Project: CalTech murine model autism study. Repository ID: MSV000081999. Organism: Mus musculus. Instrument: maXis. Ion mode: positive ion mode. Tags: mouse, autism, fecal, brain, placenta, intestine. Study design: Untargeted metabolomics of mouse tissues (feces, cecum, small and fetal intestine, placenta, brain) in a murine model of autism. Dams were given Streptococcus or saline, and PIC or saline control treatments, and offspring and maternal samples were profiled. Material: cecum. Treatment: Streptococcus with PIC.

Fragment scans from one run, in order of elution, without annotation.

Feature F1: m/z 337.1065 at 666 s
#ProductMz,Int.
111.1187,33
119.0707,33
121.0476,36
138.0422,40
185.1231,41
245.2246,56
249.2029,37
255.2833,37
294.6928,52
298.3096,334
319.1916,44
321.3132,46
326.7748,36
335.1129,42
335.2140,35
335.2488,47
335.2844,68
337.1038,999

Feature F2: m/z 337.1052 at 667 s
#ProductMz,Int.
122.0852,156
133.0455,105
149.1093,72
179.1034,46
202.8822,93
204.8701,72
224.9122,76
248.0976,80
289.2083,89
298.2711,67
298.3077,830
299.2898,105
335.2198,89
335.3001,148
337.1043,999

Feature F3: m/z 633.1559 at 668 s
#ProductMz,Int.
87.0451,321
145.0873,119
203.1258,134
225.0453,158
227.0335,87
286.0155,176
301.0526,119
318.0609,156
357.0714,124
371.0998,109
373.1142,143
375.1107,89
447.1127,87
573.3636,158
615.4705,126
617.9291,94
631.4530,148
633.1477,999

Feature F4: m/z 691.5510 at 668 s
#ProductMz,Int.
133.1024,36
135.1175,36
145.1013,45
159.1172,67
213.1649,48
265.2543,49
283.2645,121
319.2426,58
337.2518,102
338.2544,39
355.2632,849
356.2668,195
373.2734,999
374.2764,216
391.2844,269
392.2839,78
655.5320,53
691.5513,255

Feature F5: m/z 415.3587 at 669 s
#ProductMz,Int.
96.0836,88
123.1176,64
133.1001,53
135.1160,81
163.1505,92
171.1173,59
235.1435,59
265.2507,70
283.2595,88
289.2528,73
355.7608,68
358.2450,55
383.2632,71
395.2172,81
397.3409,79
399.3424,86
413.3231,81
415.3565,999

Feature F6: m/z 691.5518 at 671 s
#ProductMz,Int.
159.1177,74
187.1467,47
199.1447,49
283.2616,154
284.2674,70
319.2444,52
337.2516,196
338.2650,74
355.2125,47
355.2633,999
356.2673,313
373.2728,830
374.2755,240
391.2831,215
392.2868,120
637.5133,53
655.5305,78
691.5485,186

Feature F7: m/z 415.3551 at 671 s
#ProductMz,Int.
93.0711,612
95.0885,632
128.0632,652
132.1073,591
137.0606,673
145.1010,714
163.1205,571
171.0040,755
207.0766,734
207.2083,612
223.2362,714
269.0548,571
271.2292,795
283.2654,591
330.9278,693
382.8108,673
413.3455,999
413.3824,612

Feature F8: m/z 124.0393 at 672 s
#ProductMz,Int.
115.9560,50
124.0393,999

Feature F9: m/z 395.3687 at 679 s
#ProductMz,Int.
95.0896,98
109.1014,168
119.0852,125
120.0798,79
131.0826,92
145.1040,140
147.1152,122
148.1251,89
155.1722,110
157.1080,82
173.1335,95
180.1888,104
201.1578,82
302.7901,86
323.3225,92
332.8676,86
393.2968,128
395.3683,999

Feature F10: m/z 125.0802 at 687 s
#ProductMz,Int.
84.9634,285
86.9397,342
115.9635,913
116.9711,999

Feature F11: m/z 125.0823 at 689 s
#ProductMz,Int.
85.0766,129
115.9633,306
116.9674,143
122.9664,156
125.0824,999

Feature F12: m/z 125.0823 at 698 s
#ProductMz,Int.
115.9635,964
116.9677,999

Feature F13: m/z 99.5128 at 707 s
#ProductMz,Int.
79.0019,943
89.0657,999
98.0082,361

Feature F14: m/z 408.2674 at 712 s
#ProductMz,Int.
97.0301,84
112.9975,84
152.9933,67
179.8147,86
337.7411,84
360.3164,125
387.7549,999
387.9037,75
388.2558,314
388.7542,321
389.2616,202
389.7596,121
395.7654,114
396.7572,258
397.2577,271
397.7609,97
398.2501,101
398.7744,82

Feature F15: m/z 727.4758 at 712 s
#ProductMz,Int.
87.0443,65
117.0896,31
203.1219,33
316.2002,26
538.5162,79
539.4648,27
539.5249,94
540.5297,30
704.4739,62
704.9813,77
723.5175,33
724.5344,39
724.8165,30
724.9971,311
725.1461,53
725.4944,210
725.8312,56
727.4728,999

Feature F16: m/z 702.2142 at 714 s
#ProductMz,Int.
167.0542,239
184.0722,273
223.0623,623
225.0477,189
285.0078,413
297.0809,273
299.0639,484
300.0675,193
355.0698,840
356.0736,186
359.0249,312
371.1020,999
372.1003,360
429.0832,378
445.1206,515
698.4568,315
698.9490,315
699.4489,225

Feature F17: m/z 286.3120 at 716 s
#ProductMz,Int.
80.9485,105
85.1000,77
126.9693,68
195.0221,117
213.8809,105
232.8764,72
233.9038,181
246.9075,157
251.9122,129
253.9036,93
261.8912,137
263.7847,81
263.8996,101
268.2927,93
279.8996,189
280.9055,101
281.8909,68
286.3092,999

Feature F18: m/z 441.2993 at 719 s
#ProductMz,Int.
95.0884,31
111.0808,34
121.1065,72
123.1210,37
135.1145,31
149.1282,66
191.1810,60
203.1786,47
206.1696,32
217.0332,34
219.2050,48
245.2220,31
264.0948,31
275.2389,31
315.1543,36
423.3955,40
439.3877,208
441.2981,999

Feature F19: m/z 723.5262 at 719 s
#ProductMz,Int.
117.0928,45
142.9382,61
184.0726,33
266.2841,56
282.2834,33
299.2635,51
308.2914,67
326.3092,102
520.5049,99
537.4922,42
538.5223,999
539.5245,345
540.5372,68
552.5469,39
720.5435,73
721.5030,43
721.5481,31
723.5293,239

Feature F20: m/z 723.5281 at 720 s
#ProductMz,Int.
87.0432,87
142.9390,46
184.0728,67
266.2820,72
294.2776,40
308.2912,43
326.3068,87
520.5032,68
521.4984,31
537.4896,77
538.4092,36
538.5203,999
539.5192,376
540.5210,73
552.5206,57
720.5327,60
721.5718,62
723.5313,319

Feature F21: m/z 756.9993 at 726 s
#ProductMz,Int.
81.0302,27
87.0438,92
184.0747,19
198.9005,17
200.1188,19
337.1121,27
341.1904,23
704.4569,35
733.4884,55
733.9902,48
734.4995,42
753.5139,18
753.5614,38
754.0172,371
754.5153,204
754.7231,21
755.0202,106
756.9946,999

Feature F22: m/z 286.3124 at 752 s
#ProductMz,Int.
119.9554,107
127.9736,151
150.9729,133
168.9550,102
173.0907,102
188.1011,111
203.8922,146
228.8901,102
233.8963,155
234.8996,107
242.8494,107
246.9874,138
252.9095,111
261.8924,453
279.9098,675
281.8979,271
284.3011,320
286.3097,999

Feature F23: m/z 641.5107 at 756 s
#ProductMz,Int.
106.0516,452
145.0609,425
163.0737,297
237.2208,662
266.2494,448
294.2417,999
295.2462,160
310.3112,137
312.2569,330
326.2780,168
381.2715,352
399.2854,390
536.4697,266
623.4962,707
624.5018,379
638.4466,164
639.4235,166
641.5042,731

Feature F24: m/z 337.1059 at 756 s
#ProductMz,Int.
155.0736,97
261.8555,69
263.3055,51
289.1813,120
289.2145,189
296.3273,115
307.2332,129
314.1234,60
326.7386,97
335.2172,258
335.3080,83
337.1028,999

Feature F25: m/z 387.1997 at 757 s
#ProductMz,Int.
85.0277,78
95.0897,189
109.0977,78
111.1202,113
115.9643,70
127.0371,108
137.0668,67
207.0551,92
225.2205,119
230.0712,67
263.7517,62
340.0408,67
341.1882,105
369.2861,84
371.2701,70
385.2224,122
385.2626,378
387.1976,999

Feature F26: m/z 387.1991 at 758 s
#ProductMz,Int.
80.9515,67
81.0682,87
85.0254,87
108.0450,109
137.0665,160
202.0366,95
207.2143,104
225.2287,81
247.1232,67
258.1216,67
259.0828,81
315.2317,73
341.1995,70
368.2898,84
383.8302,104
385.2535,187
385.3114,143
387.1994,999

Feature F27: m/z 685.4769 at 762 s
#ProductMz,Int.
117.0908,114
164.0101,110
164.0187,141
287.1937,93
413.2355,303
443.2388,106
457.3286,100
523.4773,141
524.4683,129
655.4564,349
656.4627,203
681.5011,96
681.9755,93
682.5378,133
682.6790,127
683.4446,168
683.4867,172
685.4724,999

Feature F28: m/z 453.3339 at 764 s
#ProductMz,Int.
101.0936,22
117.0899,23
133.0857,27
159.1208,32
186.9356,36
187.0369,559
188.0399,50
190.9094,22
219.0232,18
247.0999,23
321.2842,27
332.1811,26
445.3516,26
451.1435,36
451.1936,20
451.2607,28
451.3209,20
453.3346,999

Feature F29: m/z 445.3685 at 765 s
#ProductMz,Int.
97.0978,146
123.1154,251
125.1267,125
134.9996,142
135.9713,134
139.0736,405
140.0782,130
149.0215,134
149.1355,242
165.0934,192
168.1475,125
307.3014,289
322.1227,142
360.1603,125
399.2382,251
403.2994,130
428.3630,192
445.3723,999

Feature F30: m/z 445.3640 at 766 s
#ProductMz,Int.
125.1000,273
129.1468,209
137.0614,198
139.0755,575
140.0791,180
165.1654,186
167.0703,215
179.0780,192
217.1236,250
289.2798,267
307.3033,296
369.3288,192
417.3831,215
427.3633,325
443.2799,232
443.3139,412
443.3341,465
445.3616,999

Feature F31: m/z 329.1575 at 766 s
#ProductMz,Int.
158.9594,108
162.0758,108
208.9104,122
229.8959,95
235.8972,211
239.1207,90
240.8683,130
257.0464,149
258.8924,85
263.8983,117
271.0070,72
281.9029,166
283.1693,112
284.7941,77
286.3081,180
286.9897,81
327.2910,95
329.1591,999

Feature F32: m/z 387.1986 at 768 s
#ProductMz,Int.
121.1018,65
143.9716,59
198.8877,59
215.1275,62
299.1538,72
301.0514,75
310.1967,57
327.0116,57
333.7342,106
341.1874,108
343.7798,59
361.8763,65
365.2228,59
377.2092,150
385.1290,62
385.2536,470
385.3443,160
387.1965,999

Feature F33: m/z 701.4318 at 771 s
#ProductMz,Int.
115.0752,30
117.0866,29
243.1750,24
301.1847,26
423.3059,24
438.2881,22
484.7517,22
532.4858,25
561.4894,90
613.5643,24
661.0767,28
675.4535,33
682.5798,40
698.4522,204
698.9518,113
699.4520,50
699.5411,39
701.4308,999

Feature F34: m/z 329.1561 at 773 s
#ProductMz,Int.
90.9761,101
108.0715,68
149.1003,74
232.8672,80
235.9001,95
258.8806,128
262.8985,116
262.9612,74
263.8883,170
264.8892,107
276.6949,110
281.8992,74
283.1557,113
286.9012,143
326.9415,95
327.2108,74
327.3787,74
329.1604,999

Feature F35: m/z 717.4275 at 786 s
#ProductMz,Int.
87.0446,38
151.1097,92
193.1588,64
299.2568,33
441.2100,96
442.2263,40
497.2204,58
497.2791,900
498.2319,37
498.2818,339
499.2776,40
515.2985,38
578.5200,51
708.4525,38
714.5122,36
714.5659,31
715.5839,33
717.4294,999

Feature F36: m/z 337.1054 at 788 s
#ProductMz,Int.
89.0591,666
116.9467,547
140.0420,666
165.0896,571
167.0666,618
184.8865,476
217.1967,547
287.0927,547
308.9023,428
317.1571,547
319.2061,809
319.2646,690
321.2605,547
334.1470,595
335.0620,476
335.1806,999
335.2184,761
335.2451,452

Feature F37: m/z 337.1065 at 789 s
#ProductMz,Int.
107.9682,106
143.0002,62
166.9758,55
176.0326,68
184.1736,79
201.1614,68
250.2576,79
275.1808,92
280.1871,79
311.9649,79
320.1607,103
335.2209,250
337.1020,999

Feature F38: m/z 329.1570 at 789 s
#ProductMz,Int.
150.0334,102
163.9597,141
167.0995,57
169.1502,84
194.8650,75
211.8819,75
230.8977,137
235.8953,75
240.8794,106
259.1246,93
263.8891,146
287.0000,106
311.2167,84
327.1495,80
329.1568,999

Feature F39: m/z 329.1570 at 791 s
#ProductMz,Int.
90.9764,117
149.0396,82
159.0737,82
230.8908,72
234.8693,79
234.9081,69
240.8753,79
244.9177,98
248.8979,91
257.9057,135
258.8833,113
263.8848,148
277.0681,76
281.9016,154
305.9673,72
321.9221,82
327.1373,113
329.1585,999

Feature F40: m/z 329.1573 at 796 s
#ProductMz,Int.
117.9641,113
118.9657,81
156.0944,75
169.0852,96
174.8820,110
232.8544,84
235.9003,116
249.8880,81
253.9037,87
261.8936,171
263.8914,131
264.8888,87
283.1348,75
283.1511,87
312.2579,93
327.1295,75
327.2885,116
329.1556,999

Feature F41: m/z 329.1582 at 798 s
#ProductMz,Int.
156.1047,117
209.1866,124
230.8904,143
232.8725,68
237.2177,75
258.8802,75
262.8905,68
263.8903,147
264.9006,162
283.1573,109
283.8863,75
287.3089,79
304.6905,109
312.1060,87
327.1462,83
327.1834,83
327.2161,132
329.1586,999

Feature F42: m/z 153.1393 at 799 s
#ProductMz,Int.
124.0948,67
135.9235,96
153.1354,999

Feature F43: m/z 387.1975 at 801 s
#ProductMz,Int.
95.0846,55
97.0306,57
138.9830,48
198.0033,52
217.0411,50
225.2110,53
226.2346,50
232.0463,52
233.0078,44
259.2341,48
338.3548,48
339.3479,83
341.0829,42
369.2659,83
369.3087,63
382.7441,50
385.2636,243
387.1996,999

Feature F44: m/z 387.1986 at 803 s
#ProductMz,Int.
161.0412,86
193.0518,65
225.2227,53
282.2742,65
321.3245,32
334.8785,62
341.1880,174
342.2057,89
364.9821,74
371.0106,50
373.2075,50
385.1520,68
385.2177,50
385.2543,438
387.1979,999

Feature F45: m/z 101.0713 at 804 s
#ProductMz,Int.
94.9438,52
101.0714,999

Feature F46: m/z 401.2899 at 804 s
#ProductMz,Int.
79.0551,116
127.0409,103
128.0439,99
132.0988,103
145.0439,99
201.0156,136
239.2334,487
253.0891,103
272.0676,116
278.1063,103
319.1547,87
337.2689,124
341.2740,173
383.2920,186
399.2147,153
399.2599,153
399.2965,400
401.2898,999

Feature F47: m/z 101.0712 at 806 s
#ProductMz,Int.
85.9566,83
101.0706,999

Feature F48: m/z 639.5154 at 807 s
#ProductMz,Int.
81.0302,39
83.0860,23
99.0819,54
117.0928,71
175.1371,33
233.1726,30
273.1938,30
293.2004,25
329.1891,24
339.2668,26
447.2886,32
561.3629,34
619.4091,24
636.4915,23
637.4210,30
637.4772,35
637.9321,25
639.5184,999

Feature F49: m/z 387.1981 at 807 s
#ProductMz,Int.
83.0875,59
97.0970,49
142.9692,55
151.1420,47
177.1127,55
182.9413,41
197.1063,35
203.1113,67
231.0819,53
269.9510,43
279.9998,39
286.0084,47
331.2534,47
338.3364,55
341.1958,120
385.1666,37
385.2609,250
387.1993,999

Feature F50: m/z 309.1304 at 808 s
#ProductMz,Int.
83.0877,116
114.0333,65
169.0428,82
171.0725,86
175.9817,56
193.1324,129
213.0558,77
224.0956,134
258.1042,121
266.2797,60
270.2806,69
272.9974,86
292.2257,103
307.1845,198
309.1325,999

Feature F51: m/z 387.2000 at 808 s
#ProductMz,Int.
81.0327,59
146.0945,51
203.8675,48
239.0870,49
267.2491,49
281.0169,44
303.2943,40
325.1796,73
327.0130,59
335.1571,53
339.3479,130
340.3362,51
341.1988,71
365.0302,71
367.7074,42
384.1891,53
385.2496,520
387.2002,999

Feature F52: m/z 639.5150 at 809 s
#ProductMz,Int.
81.0257,22
87.0434,20
99.0835,15
117.0891,24
175.1358,34
203.1233,16
244.1658,19
248.1588,25
267.1794,17
357.2860,17
563.3801,20
636.4265,18
636.4987,28
637.1935,18
637.4957,62
637.5680,16
637.9247,20
639.5169,999

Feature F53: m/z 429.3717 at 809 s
#ProductMz,Int.
81.0712,59
131.0874,91
147.0837,50
156.9878,55
163.1100,128
165.0916,397
177.0869,69
191.1125,57
218.1271,50
219.1357,57
258.0715,50
274.1246,59
286.2743,67
289.2253,55
324.8407,59
415.2501,50
427.2240,95
427.3019,999

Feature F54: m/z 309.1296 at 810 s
#ProductMz,Int.
82.9443,85
156.0777,93
170.0805,93
214.0862,80
217.1094,85
217.9915,110
249.1918,85
282.0124,80
283.8987,97
307.0452,114
307.1464,102
309.1314,999

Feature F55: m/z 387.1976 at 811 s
#ProductMz,Int.
145.0870,67
150.0557,51
150.9751,48
209.0668,44
223.1771,51
271.2373,48
283.1522,88
325.0535,48
329.0122,44
339.3445,157
341.2581,42
346.9676,67
348.9841,53
369.2492,85
371.2606,46
385.2014,90
385.2551,563
387.1977,999

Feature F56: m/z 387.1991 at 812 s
#ProductMz,Int.
83.0905,83
152.0780,81
190.8986,44
198.9106,74
216.8838,46
217.0691,76
225.2234,65
241.0563,44
299.1514,35
315.2569,53
321.1708,56
345.7469,56
372.1577,26
384.2710,37
385.1121,39
385.2576,378
387.1983,999

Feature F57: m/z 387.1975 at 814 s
#ProductMz,Int.
79.0549,45
82.9423,23
215.1608,28
220.8665,29
237.9997,24
245.1884,43
249.0775,28
302.1170,31
322.3237,35
323.1579,25
324.9637,25
337.2067,29
341.1960,30
369.2607,26
385.1393,59
385.2528,187
385.3087,31
387.1985,999

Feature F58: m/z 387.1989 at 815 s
#ProductMz,Int.
109.1012,40
116.9642,37
127.0411,64
149.1289,50
213.1263,42
216.9250,46
243.2265,42
255.1543,66
295.1856,48
329.1507,48
341.0150,53
341.1849,42
342.1870,46
342.7726,44
368.7993,61
385.1931,48
385.2549,518
387.2006,999

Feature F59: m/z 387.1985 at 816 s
#ProductMz,Int.
80.9435,69
97.1030,65
126.9660,69
163.0759,79
165.0130,79
207.0893,141
220.1125,88
225.2256,85
249.0715,98
327.2419,118
329.1583,65
339.3368,72
341.1930,141
345.1324,69
352.3268,144
385.2544,580
385.2878,328
387.2006,999

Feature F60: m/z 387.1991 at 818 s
#ProductMz,Int.
80.9470,56
83.0856,75
153.0171,83
209.2239,58
216.9059,61
247.2344,49
288.2670,80
317.8250,63
339.3436,53
341.1906,53
343.2029,143
345.9273,53
352.2474,51
385.1485,78
385.1849,53
385.2489,537
385.2899,153
387.1958,999

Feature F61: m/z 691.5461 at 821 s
#ProductMz,Int.
117.0912,16
233.1705,13
243.1558,14
277.8483,10
285.2431,19
311.7071,8
313.2618,8
319.2065,11
353.2724,12
502.3053,9
667.4546,10
667.6605,12
668.1058,10
674.2481,9
688.5223,14
689.4393,50
689.5492,9
691.5480,999

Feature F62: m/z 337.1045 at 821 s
#ProductMz,Int.
121.0948,81
125.9601,77
149.1258,74
174.0991,63
193.0933,137
193.1937,77
250.0044,67
270.9793,95
293.1918,120
296.3287,81
316.8217,56
321.9982,98
335.1912,169
335.2134,200
335.2896,60
337.1078,999

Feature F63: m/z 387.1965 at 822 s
#ProductMz,Int.
91.0373,58
95.0904,46
148.9811,46
159.0115,50
242.0435,37
259.1225,46
268.1049,77
275.1988,39
285.0782,44
295.1898,41
311.2804,89
333.1867,54
340.1880,56
341.1925,155
342.2054,48
347.9859,46
385.2581,500
387.1938,999

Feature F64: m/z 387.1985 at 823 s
#ProductMz,Int.
137.1319,54
173.0235,57
190.0813,49
218.8557,57
323.2240,57
339.3444,135
341.1953,43
369.2548,68
385.2615,411
387.1963,999

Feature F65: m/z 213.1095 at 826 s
#ProductMz,Int.
130.0851,60
153.1621,48
168.1347,76
195.0938,178
213.1093,999

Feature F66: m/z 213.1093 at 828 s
#ProductMz,Int.
130.0578,66
130.0818,103
170.1967,177
195.1177,74
209.8817,54
213.1108,999

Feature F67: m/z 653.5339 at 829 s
#ProductMz,Int.
87.0461,25
108.0869,15
186.1252,21
225.8992,15
229.1430,14
339.2532,27
402.2673,17
431.5275,22
439.1462,15
480.2253,17
515.3500,16
586.5264,14
588.8090,16
592.5972,18
650.9428,15
651.5678,18
651.9551,16
653.5332,999

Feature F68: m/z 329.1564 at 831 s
#ProductMz,Int.
80.9509,381
90.9789,936
119.0879,397
149.0611,412
235.8934,428
237.2267,317
241.9954,460
249.8846,301
263.8787,381
264.8957,412
265.8867,555
281.8869,317
284.1688,397
291.1106,349
314.1161,397
320.7268,428
327.2247,381
327.2526,999

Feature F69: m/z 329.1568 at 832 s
#ProductMz,Int.
90.9760,82
117.9595,53
134.9975,71
242.8421,53
242.8790,56
251.9165,53
258.9985,88
263.8829,80
265.1269,82
277.2021,53
281.9017,47
283.1536,118
296.2117,59
305.9171,50
327.1815,38
327.2504,53
329.1534,999

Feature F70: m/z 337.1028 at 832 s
#ProductMz,Int.
80.9457,56
135.0033,115
153.0566,73
183.0780,59
213.0862,101
301.2149,77
319.2057,38
335.1313,38
335.2073,132
337.1060,999

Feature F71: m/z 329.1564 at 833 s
#ProductMz,Int.
90.9758,220
115.9649,56
128.0681,67
158.9662,69
230.8882,46
233.0762,51
235.8940,44
237.1835,56
245.8789,46
254.9056,85
262.1437,61
263.8959,54
264.8790,123
280.9074,49
283.1530,90
285.2529,82
288.1426,56
329.1557,999

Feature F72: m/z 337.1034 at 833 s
#ProductMz,Int.
80.9450,87
169.0814,82
169.8801,125
190.9014,135
208.1106,82
235.1560,97
278.0429,106
289.1100,92
291.2008,92
297.0749,169
297.1122,111
302.1814,97
319.2447,82
334.9168,130
335.1557,150
337.1047,999

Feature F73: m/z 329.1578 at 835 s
#ProductMz,Int.
118.9663,52
121.9981,52
135.0032,64
158.9645,112
162.0701,49
210.0867,47
219.0273,47
248.9739,75
263.8997,56
265.2454,71
267.8878,69
282.9026,49
283.1598,67
285.8278,110
285.9146,52
327.2051,129
327.3077,47
329.1566,999

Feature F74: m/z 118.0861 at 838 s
#ProductMz,Int.
116.9707,202
117.9594,153
118.0852,999
118.2870,21
